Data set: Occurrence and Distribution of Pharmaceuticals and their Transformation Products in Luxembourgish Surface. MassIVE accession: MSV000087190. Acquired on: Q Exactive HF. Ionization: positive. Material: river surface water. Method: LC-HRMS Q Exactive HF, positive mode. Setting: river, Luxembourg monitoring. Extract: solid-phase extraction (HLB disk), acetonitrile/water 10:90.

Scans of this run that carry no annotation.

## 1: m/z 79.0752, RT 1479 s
mz_array <- c(54.037, 60.065, 61.011, 62.019, 62.990, 63.201, 63.998, 66.551, 73.824, 73.842, 73.847, 76.942)
intensity_array <- c(23, 24, 369, 91, 31, 22, 1000, 22, 26, 21, 23, 21)

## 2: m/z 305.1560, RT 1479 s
mz_array <- c(61.025, 86.867, 90.977, 128.130, 249.057, 260.991, 268.816, 275.007, 279.001, 291.001, 293.017, 305.156)
intensity_array <- c(7, 6, 110, 6, 6, 57, 7, 15, 17, 39, 17, 1000)

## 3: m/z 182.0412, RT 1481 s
mz_array <- c(84.960, 85.963, 102.970, 103.966, 103.973, 116.986, 117.989, 120.981, 121.984, 134.996, 135.993, 136.000, 149.012, 150.016)
intensity_array <- c(1000, 329, 191, 34, 67, 134, 74, 77, 36, 147, 42, 112, 34, 37)

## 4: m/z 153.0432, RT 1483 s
mz_array <- c(56.965, 70.980, 88.953, 88.991, 104.948, 106.964, 116.948, 118.964, 120.979, 122.959, 124.974, 134.959, 136.974, 138.990)
intensity_array <- c(218, 115, 324, 91, 580, 1000, 50, 219, 622, 174, 100, 107, 96, 73)

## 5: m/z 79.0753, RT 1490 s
mz_array <- c(51.642, 61.011, 62.019, 62.990, 63.998, 77.145, 77.176)
intensity_array <- c(23, 316, 82, 34, 1000, 22, 26)

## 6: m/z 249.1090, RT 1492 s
mz_array <- c(101.970, 118.078, 150.067, 160.124, 161.096, 176.119, 183.077, 186.993, 191.144, 212.166, 231.174, 235.014, 242.140, 249.109)
intensity_array <- c(13, 18, 52, 28, 374, 27, 13, 24, 13, 17, 49, 89, 14, 1000)

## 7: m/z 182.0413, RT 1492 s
mz_array <- c(84.960, 85.963, 90.948, 102.970, 103.967, 103.973, 104.963, 116.986, 117.989, 120.981, 134.996, 135.993, 136.000, 149.012)
intensity_array <- c(1000, 333, 48, 191, 67, 66, 50, 128, 64, 60, 137, 66, 104, 39)

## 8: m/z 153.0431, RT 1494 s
mz_array <- c(56.965, 70.980, 88.953, 88.991, 104.948, 106.964, 118.964, 120.979, 122.959, 124.974, 125.039, 134.959, 136.974, 138.989)
intensity_array <- c(207, 105, 247, 83, 551, 1000, 213, 626, 158, 86, 116, 105, 111, 61)

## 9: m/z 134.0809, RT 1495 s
mz_array <- c(55.071, 56.050, 57.034, 84.104, 86.060, 104.071, 116.070, 120.020, 120.965, 134.081)
intensity_array <- c(35, 95, 172, 31, 169, 117, 220, 76, 43, 1000)

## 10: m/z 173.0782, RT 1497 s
mz_array <- c(76.928, 96.963, 96.972, 101.060, 103.033, 111.044, 112.967, 129.055, 140.962, 144.998, 155.070, 158.963, 159.013, 173.079)
intensity_array <- c(23, 40, 10, 11, 11, 20, 25, 11, 12, 10, 36, 16, 132, 1000)

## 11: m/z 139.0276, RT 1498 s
mz_array <- c(69.033, 74.931, 106.930, 111.023, 125.039)
intensity_array <- c(82, 165, 61, 243, 1000)

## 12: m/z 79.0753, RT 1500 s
mz_array <- c(61.011, 62.018, 62.990, 63.998)
intensity_array <- c(395, 50, 27, 1000)

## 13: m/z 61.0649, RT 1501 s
mz_array <- c(61.040, 61.065, 61.084)
intensity_array <- c(169, 1000, 159)

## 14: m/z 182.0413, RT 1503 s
mz_array <- c(84.960, 85.963, 90.948, 102.970, 103.974, 104.963, 116.986, 117.990, 120.981, 134.996, 135.993, 136.000, 149.012, 164.042)
intensity_array <- c(1000, 328, 87, 198, 69, 67, 114, 70, 88, 121, 68, 90, 47, 58)

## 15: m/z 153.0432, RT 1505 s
mz_array <- c(56.965, 70.980, 88.953, 88.991, 104.948, 106.964, 118.964, 120.979, 122.959, 124.974, 125.039, 134.959, 136.974, 138.989)
intensity_array <- c(229, 110, 251, 97, 569, 1000, 200, 569, 176, 93, 377, 100, 87, 65)

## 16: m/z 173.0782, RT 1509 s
mz_array <- c(76.928, 96.963, 101.060, 108.954, 111.044, 112.967, 116.966, 126.965, 129.055, 130.982, 144.998, 155.070, 159.013, 173.079)
intensity_array <- c(36, 23, 20, 13, 54, 18, 15, 14, 28, 24, 20, 55, 324, 1000)

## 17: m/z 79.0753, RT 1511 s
mz_array <- c(61.011, 62.019, 62.990, 63.998)
intensity_array <- c(320, 75, 36, 1000)

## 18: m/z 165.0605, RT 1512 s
mz_array <- c(72.937, 88.968, 90.948, 104.963, 108.958, 118.943, 118.979, 119.019, 122.974, 132.958, 136.953, 136.989, 137.029, 150.969)
intensity_array <- c(94, 104, 246, 1000, 71, 45, 202, 137, 544, 221, 65, 239, 48, 398)

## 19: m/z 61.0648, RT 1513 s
mz_array <- c(61.040, 61.065, 61.084)
intensity_array <- c(312, 1000, 137)

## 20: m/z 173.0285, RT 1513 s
mz_array <- c(76.928, 96.962, 101.060, 108.954, 111.044, 116.966, 126.965, 129.054, 130.982, 144.997, 155.070, 156.997, 159.013, 173.029)
intensity_array <- c(113, 27, 42, 35, 116, 44, 40, 48, 78, 81, 115, 50, 1000, 269)

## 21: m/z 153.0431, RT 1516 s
mz_array <- c(56.965, 70.980, 84.960, 88.953, 88.991, 104.948, 106.964, 111.023, 118.964, 120.979, 122.959, 124.974, 125.039, 134.959)
intensity_array <- c(247, 123, 78, 166, 102, 543, 1000, 100, 185, 511, 159, 89, 327, 94)

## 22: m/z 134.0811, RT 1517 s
mz_array <- c(56.050, 57.034, 68.050, 69.033, 71.967, 74.060, 79.054, 86.060, 87.044, 104.071, 116.071, 121.894, 134.081)
intensity_array <- c(112, 131, 9, 12, 8, 9, 9, 178, 24, 137, 236, 8, 1000)

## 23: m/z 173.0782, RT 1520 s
mz_array <- c(101.060, 111.044, 116.966, 129.055, 130.982, 144.997, 155.070, 156.997, 159.013, 173.079)
intensity_array <- c(26, 63, 39, 26, 65, 82, 75, 48, 1000, 766)

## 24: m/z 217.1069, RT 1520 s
mz_array <- c(55.054, 83.049, 83.085, 85.065, 89.060, 101.060, 102.055, 111.044, 129.054, 155.070, 173.081, 189.087, 199.096, 217.105)
intensity_array <- c(12, 22, 13, 14, 50, 29, 15, 128, 49, 357, 241, 18, 33, 1000)

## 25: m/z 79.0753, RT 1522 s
mz_array <- c(61.011, 62.019, 62.990, 63.998)
intensity_array <- c(360, 83, 41, 1000)

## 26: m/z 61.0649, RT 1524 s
mz_array <- c(61.040, 61.065, 61.084)
intensity_array <- c(633, 1000, 263)

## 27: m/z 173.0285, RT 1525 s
mz_array <- c(111.044, 116.966, 129.055, 130.982, 144.997, 155.070, 156.998, 159.013, 173.029)
intensity_array <- c(39, 44, 22, 66, 73, 50, 37, 1000, 202)

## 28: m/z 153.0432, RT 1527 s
mz_array <- c(56.965, 70.980, 84.960, 88.953, 88.991, 104.948, 104.963, 106.964, 111.023, 118.964, 120.979, 122.959, 125.039, 139.018)
intensity_array <- c(317, 147, 277, 188, 119, 604, 128, 1000, 209, 157, 412, 184, 386, 122)

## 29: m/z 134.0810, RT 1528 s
mz_array <- c(56.050, 57.034, 58.029, 68.050, 69.034, 79.054, 86.060, 87.044, 104.071, 106.065, 106.073, 116.071, 134.081)
intensity_array <- c(89, 154, 9, 13, 10, 14, 165, 17, 147, 17, 13, 205, 1000)

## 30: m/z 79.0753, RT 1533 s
mz_array <- c(61.011, 62.019, 62.990, 63.998)
intensity_array <- c(340, 83, 32, 1000)

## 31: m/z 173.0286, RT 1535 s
mz_array <- c(111.044, 116.966, 129.054, 130.982, 144.997, 155.070, 156.997, 159.013, 173.029)
intensity_array <- c(41, 39, 20, 68, 69, 52, 40, 1000, 163)

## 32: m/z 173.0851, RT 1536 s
mz_array <- c(111.044, 116.966, 129.055, 130.982, 144.997, 155.070, 156.997, 159.013, 173.086)
intensity_array <- c(47, 44, 22, 65, 66, 52, 45, 1000, 104)

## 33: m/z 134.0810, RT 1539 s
mz_array <- c(56.050, 57.034, 68.049, 69.033, 74.055, 74.060, 79.054, 86.060, 87.044, 104.071, 106.065, 106.073, 116.070, 134.081)
intensity_array <- c(114, 136, 19, 11, 11, 13, 17, 150, 19, 135, 26, 18, 247, 1000)

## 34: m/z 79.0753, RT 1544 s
mz_array <- c(61.011, 62.019, 62.990, 63.998)
intensity_array <- c(350, 76, 34, 1000)

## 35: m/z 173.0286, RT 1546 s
mz_array <- c(111.044, 116.966, 129.054, 130.982, 144.997, 155.070, 156.997, 159.013, 173.029)
intensity_array <- c(45, 43, 21, 67, 75, 52, 46, 1000, 130)

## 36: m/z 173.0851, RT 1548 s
mz_array <- c(111.044, 116.966, 129.055, 130.982, 144.997, 155.070, 156.997, 159.013, 173.086)
intensity_array <- c(52, 48, 25, 69, 70, 60, 50, 1000, 109)

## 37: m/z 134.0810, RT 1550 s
mz_array <- c(56.050, 57.034, 68.050, 69.033, 74.060, 79.054, 86.060, 87.044, 91.948, 104.071, 105.964, 106.065, 116.071, 134.081)
intensity_array <- c(100, 133, 15, 16, 16, 16, 135, 17, 17, 139, 13, 32, 241, 1000)

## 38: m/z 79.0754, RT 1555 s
mz_array <- c(61.011, 62.019, 62.990, 63.998)
intensity_array <- c(354, 83, 33, 1000)

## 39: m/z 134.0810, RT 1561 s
mz_array <- c(56.050, 57.034, 69.034, 72.937, 79.054, 86.060, 87.044, 90.948, 104.071, 105.964, 106.065, 106.073, 116.071, 134.081)
intensity_array <- c(112, 146, 19, 13, 34, 151, 25, 25, 150, 18, 34, 16, 264, 1000)

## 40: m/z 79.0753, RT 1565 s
mz_array <- c(61.011, 62.019, 62.990, 63.998)
intensity_array <- c(343, 84, 33, 1000)

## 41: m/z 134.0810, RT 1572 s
mz_array <- c(56.050, 57.034, 79.054, 86.060, 87.044, 90.947, 91.948, 104.071, 104.963, 105.964, 106.065, 106.073, 116.071, 134.081)
intensity_array <- c(91, 128, 24, 135, 13, 13, 24, 136, 20, 21, 13, 18, 206, 1000)

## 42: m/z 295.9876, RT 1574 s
mz_array <- c(100.076, 200.024, 201.864, 207.019, 213.885, 219.875, 225.885, 249.982, 251.865, 253.881, 267.993, 269.875, 281.911, 282.009)
intensity_array <- c(22, 40, 120, 174, 39, 261, 49, 28, 25, 27, 1000, 40, 32, 93)

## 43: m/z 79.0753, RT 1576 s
mz_array <- c(61.011, 62.019, 62.990, 63.998)
intensity_array <- c(352, 81, 35, 1000)

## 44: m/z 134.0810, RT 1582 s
mz_array <- c(56.050, 57.034, 72.937, 79.054, 86.060, 87.044, 90.947, 91.948, 104.071, 104.963, 105.963, 106.065, 116.070, 134.081)
intensity_array <- c(106, 147, 22, 33, 154, 34, 35, 25, 167, 35, 28, 39, 223, 1000)

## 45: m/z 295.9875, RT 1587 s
mz_array <- c(200.024, 201.865, 207.019, 213.885, 219.875, 225.886, 249.982, 267.993, 269.875, 282.008, 286.004)
intensity_array <- c(28, 68, 123, 24, 164, 31, 27, 1000, 33, 69, 24)

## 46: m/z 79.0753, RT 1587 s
mz_array <- c(61.011, 62.019, 62.990, 63.998)
intensity_array <- c(351, 78, 32, 1000)

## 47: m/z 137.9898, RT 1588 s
mz_array <- c(82.065, 96.044, 105.964, 110.060, 110.096, 121.028, 123.974, 124.039)
intensity_array <- c(546, 787, 697, 1000, 587, 699, 600, 899)

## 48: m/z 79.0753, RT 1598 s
mz_array <- c(61.011, 62.019, 62.990, 63.998)
intensity_array <- c(348, 81, 35, 1000)

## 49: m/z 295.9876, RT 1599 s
mz_array <- c(101.079, 200.024, 201.865, 207.019, 219.875, 225.886, 249.983, 253.880, 267.993, 269.875, 281.911, 282.009, 286.004)
intensity_array <- c(21, 42, 71, 142, 154, 28, 31, 26, 1000, 31, 22, 84, 34)

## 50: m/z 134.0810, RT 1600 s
mz_array <- c(56.050, 57.034, 66.066, 74.060, 79.054, 86.060, 87.044, 90.948, 104.071, 105.964, 106.065, 106.073, 116.071, 134.081)
intensity_array <- c(88, 119, 10, 21, 28, 147, 17, 13, 155, 15, 36, 18, 187, 1000)

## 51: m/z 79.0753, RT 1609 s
mz_array <- c(61.011, 62.019, 62.990, 63.998)
intensity_array <- c(346, 77, 34, 1000)

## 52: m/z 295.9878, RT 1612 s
mz_array <- c(100.076, 101.079, 200.024, 201.865, 207.019, 219.875, 225.886, 249.982, 267.993, 269.875, 282.009, 286.003)
intensity_array <- c(24, 24, 46, 55, 167, 133, 26, 29, 1000, 31, 67, 24)

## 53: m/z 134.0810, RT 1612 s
mz_array <- c(56.050, 57.034, 68.049, 74.060, 79.054, 86.060, 87.044, 90.948, 91.948, 104.071, 106.065, 106.073, 116.071, 134.081)
intensity_array <- c(129, 152, 29, 17, 34, 163, 20, 17, 14, 160, 39, 18, 273, 1000)

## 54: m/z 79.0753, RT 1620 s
mz_array <- c(61.011, 62.019, 62.990, 63.998)
intensity_array <- c(369, 76, 37, 1000)

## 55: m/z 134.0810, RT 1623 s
mz_array <- c(56.050, 57.034, 68.049, 74.060, 79.054, 86.060, 87.044, 90.948, 91.948, 104.071, 106.065, 106.074, 116.071, 134.081)
intensity_array <- c(108, 109, 12, 22, 27, 129, 20, 13, 11, 132, 34, 11, 234, 1000)

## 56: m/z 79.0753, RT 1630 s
mz_array <- c(61.011, 62.019, 62.990, 63.998)
intensity_array <- c(360, 79, 30, 1000)

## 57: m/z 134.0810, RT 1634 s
mz_array <- c(56.050, 57.034, 69.034, 74.060, 79.054, 79.878, 86.060, 87.044, 91.948, 104.071, 105.996, 106.065, 116.071, 134.081)
intensity_array <- c(108, 127, 11, 19, 27, 11, 147, 29, 13, 147, 11, 34, 238, 1000)

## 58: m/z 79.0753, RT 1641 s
mz_array <- c(61.011, 62.019, 62.990, 63.998)
intensity_array <- c(356, 82, 36, 1000)

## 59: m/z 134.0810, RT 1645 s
mz_array <- c(56.050, 57.034, 68.050, 74.060, 79.054, 86.060, 87.044, 90.948, 104.071, 105.964, 106.065, 106.073, 116.070, 134.081)
intensity_array <- c(103, 111, 11, 15, 29, 160, 23, 16, 149, 10, 25, 22, 238, 1000)

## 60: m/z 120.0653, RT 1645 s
mz_array <- c(55.934, 56.050, 58.029, 60.045, 65.039, 72.044, 74.060, 84.044, 90.055, 91.054, 92.049, 92.057, 102.055, 120.066)
intensity_array <- c(47, 287, 62, 639, 65, 1000, 46, 369, 62, 44, 197, 125, 364, 281)

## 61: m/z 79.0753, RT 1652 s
mz_array <- c(61.011, 62.019, 62.990, 63.998)
intensity_array <- c(350, 81, 40, 1000)

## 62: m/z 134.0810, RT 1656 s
mz_array <- c(56.050, 57.034, 68.049, 69.034, 74.060, 79.054, 86.060, 87.044, 98.060, 104.071, 106.065, 106.074, 116.071, 134.081)
intensity_array <- c(101, 141, 16, 9, 13, 29, 148, 22, 10, 143, 27, 8, 256, 1000)

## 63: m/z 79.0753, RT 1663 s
mz_array <- c(61.011, 62.019, 62.990, 63.998)
intensity_array <- c(341, 73, 43, 1000)

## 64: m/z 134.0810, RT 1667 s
mz_array <- c(56.050, 57.034, 68.049, 69.033, 74.060, 79.054, 86.060, 87.044, 88.075, 104.071, 106.065, 106.073, 116.071, 134.081)
intensity_array <- c(103, 141, 15, 11, 10, 13, 153, 20, 9, 152, 16, 8, 259, 1000)

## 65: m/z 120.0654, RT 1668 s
mz_array <- c(56.050, 58.029, 60.045, 61.029, 65.039, 72.044, 74.060, 84.044, 90.055, 91.054, 92.050, 92.058, 102.055, 120.065)
intensity_array <- c(339, 53, 725, 56, 57, 1000, 101, 393, 83, 42, 125, 93, 415, 321)

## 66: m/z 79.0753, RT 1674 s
mz_array <- c(61.011, 62.019, 62.990, 63.998)
intensity_array <- c(342, 81, 33, 1000)

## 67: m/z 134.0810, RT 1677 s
mz_array <- c(56.050, 57.034, 68.049, 69.033, 70.065, 74.060, 79.054, 86.060, 87.044, 104.071, 106.065, 106.073, 116.071, 134.081)
intensity_array <- c(85, 134, 15, 10, 8, 10, 10, 140, 18, 120, 20, 11, 245, 1000)

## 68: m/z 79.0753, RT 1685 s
mz_array <- c(61.011, 62.019, 62.990, 63.998)
intensity_array <- c(346, 78, 35, 1000)

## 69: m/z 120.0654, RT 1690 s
mz_array <- c(56.050, 58.029, 60.045, 61.028, 65.039, 72.044, 74.060, 84.044, 88.039, 90.055, 91.054, 92.049, 92.057, 102.055)
intensity_array <- c(346, 66, 654, 61, 83, 1000, 75, 386, 41, 79, 54, 194, 170, 413)

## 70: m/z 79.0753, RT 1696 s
mz_array <- c(61.011, 62.019, 62.990, 63.998)
intensity_array <- c(349, 80, 35, 1000)

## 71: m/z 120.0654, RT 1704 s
mz_array <- c(56.050, 58.029, 60.044, 61.029, 65.039, 70.910, 72.044, 74.060, 84.044, 90.055, 90.948, 92.049, 92.058, 102.055)
intensity_array <- c(327, 74, 565, 52, 126, 43, 1000, 88, 430, 84, 46, 167, 257, 447)

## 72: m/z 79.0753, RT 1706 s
mz_array <- c(61.011, 62.019, 62.990, 63.998)
intensity_array <- c(365, 78, 38, 1000)

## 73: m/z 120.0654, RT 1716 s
mz_array <- c(54.078, 55.935, 56.050, 58.029, 58.907, 60.045, 65.039, 72.044, 74.060, 84.044, 90.055, 92.049, 92.058, 102.055)
intensity_array <- c(38, 38, 211, 37, 35, 575, 54, 1000, 53, 361, 71, 186, 114, 413)

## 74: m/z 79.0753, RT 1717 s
mz_array <- c(61.011, 62.019, 62.990, 63.998)
intensity_array <- c(366, 71, 33, 1000)

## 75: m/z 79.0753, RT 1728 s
mz_array <- c(61.011, 62.019, 62.990, 63.998)
intensity_array <- c(339, 86, 31, 1000)

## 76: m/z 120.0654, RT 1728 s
mz_array <- c(56.050, 58.029, 60.044, 61.028, 65.039, 72.044, 74.060, 84.044, 90.055, 91.054, 92.049, 92.058, 102.055, 120.065)
intensity_array <- c(309, 43, 633, 60, 85, 1000, 71, 390, 71, 49, 182, 113, 373, 370)

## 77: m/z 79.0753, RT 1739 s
mz_array <- c(61.011, 62.019, 62.990, 63.998)
intensity_array <- c(349, 83, 30, 1000)

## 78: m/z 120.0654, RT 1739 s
mz_array <- c(56.050, 58.029, 60.044, 61.028, 72.044, 74.060, 82.928, 84.044, 90.055, 91.054, 92.049, 92.058, 102.055)
intensity_array <- c(293, 68, 509, 46, 1000, 86, 38, 354, 62, 56, 183, 142, 391)

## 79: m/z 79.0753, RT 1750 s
mz_array <- c(61.011, 62.019, 62.990, 63.998)
intensity_array <- c(374, 79, 33, 1000)

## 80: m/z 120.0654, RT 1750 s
mz_array <- c(56.050, 58.029, 60.045, 61.029, 65.039, 72.044, 74.060, 84.044, 90.055, 91.054, 92.049, 92.058, 102.055)
intensity_array <- c(379, 117, 592, 46, 106, 1000, 85, 406, 78, 95, 302, 186, 400)

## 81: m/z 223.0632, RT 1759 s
mz_array <- c(95.085, 107.085, 121.101, 139.075, 149.023, 149.096, 163.112, 163.148, 181.122, 195.013, 205.122, 205.158, 208.036, 223.061)
intensity_array <- c(57, 61, 43, 50, 44, 61, 60, 49, 43, 85, 78, 77, 75, 1000)

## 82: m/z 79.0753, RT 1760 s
mz_array <- c(61.011, 62.019, 62.990, 63.998)
intensity_array <- c(346, 83, 34, 1000)

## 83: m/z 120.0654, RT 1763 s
mz_array <- c(55.934, 56.050, 58.029, 60.045, 60.969, 65.039, 72.044, 74.060, 84.044, 90.055, 91.054, 92.049, 92.057, 102.055)
intensity_array <- c(92, 371, 79, 803, 56, 118, 1000, 90, 320, 70, 70, 282, 193, 450)

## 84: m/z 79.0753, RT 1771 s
mz_array <- c(61.011, 62.019, 62.990, 63.998)
intensity_array <- c(349, 93, 31, 1000)

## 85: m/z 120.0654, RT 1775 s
mz_array <- c(56.050, 57.052, 60.045, 61.028, 63.924, 65.039, 72.044, 74.060, 84.044, 88.052, 90.055, 92.049, 92.058, 102.055)
intensity_array <- c(232, 35, 531, 36, 34, 80, 1000, 127, 383, 33, 72, 149, 130, 305)

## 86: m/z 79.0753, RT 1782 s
mz_array <- c(61.011, 62.019, 62.990, 63.998)
intensity_array <- c(356, 69, 36, 1000)

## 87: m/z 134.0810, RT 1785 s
mz_array <- c(56.050, 57.034, 68.049, 74.060, 78.982, 79.054, 86.060, 87.044, 100.094, 104.071, 106.065, 106.073, 116.071, 134.081)
intensity_array <- c(101, 134, 20, 19, 16, 17, 173, 23, 16, 133, 30, 17, 265, 1000)

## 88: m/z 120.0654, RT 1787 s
mz_array <- c(56.050, 58.029, 58.065, 60.044, 65.039, 72.044, 74.060, 84.044, 90.055, 92.049, 92.057, 96.873, 102.055, 115.997)
intensity_array <- c(299, 66, 46, 592, 104, 1000, 80, 414, 87, 217, 94, 50, 414, 53)

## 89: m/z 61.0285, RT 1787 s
mz_array <- c(61.029, 61.040, 61.048, 61.065, 61.084)
intensity_array <- c(336, 1000, 406, 107, 103)

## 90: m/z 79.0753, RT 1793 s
mz_array <- c(61.011, 62.019, 62.990, 63.998)
intensity_array <- c(331, 73, 29, 1000)

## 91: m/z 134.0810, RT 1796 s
mz_array <- c(53.924, 56.050, 57.034, 60.045, 76.922, 76.948, 79.054, 86.060, 104.070, 106.065, 116.071, 117.997, 124.130, 134.081)
intensity_array <- c(13, 95, 137, 12, 14, 12, 25, 185, 161, 25, 271, 15, 12, 1000)
